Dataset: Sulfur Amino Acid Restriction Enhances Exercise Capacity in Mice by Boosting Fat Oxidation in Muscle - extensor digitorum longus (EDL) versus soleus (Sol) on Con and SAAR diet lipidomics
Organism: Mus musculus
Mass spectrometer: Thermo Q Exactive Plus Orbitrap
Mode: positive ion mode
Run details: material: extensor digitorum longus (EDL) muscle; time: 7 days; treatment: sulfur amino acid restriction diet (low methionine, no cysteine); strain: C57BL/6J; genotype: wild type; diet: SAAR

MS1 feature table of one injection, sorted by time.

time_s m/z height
911 785.653 1.9e5
911 547.345 1.4e5
911 650.572 1.4e5
911 771.716 9.8e4
913 862.632 1.7e5
913 365.302 9.3e4
913 755.702 8.8e4
913 583.513 7.3e4
913 764.523 6.7e4
913 669.619 6.6e4
913 868.556 6.5e4
913 409.382 5.8e4
913 642.343 5.5e4
913 840.777 5.5e4
915 895.576 1.1e5
915 754.431 8.5e4
915 686.556 8.1e4
915 787.707 7.2e4
915 272.185 6.8e4
915 531.271 6.2e4
915 831.738 5.5e4
916 720.554 9.7e4
916 408.368 5.6e4
916 476.322 4.9e4
918 828.551 2.7e5
918 833.651 1.6e5
918 756.635 1.0e5
918 772.523 9.5e4
918 656.525 9.0e4
918 493.408 8.9e4
918 805.748 7.6e4
918 517.256 7.3e4
918 759.574 6.6e4
918 778.616 6.3e4
918 587.551 6.0e4
919 779.568 1.4e5
919 682.562 1.1e5
919 726.708 8.7e4
919 266.284 5.8e4
921 608.525 2.8e5
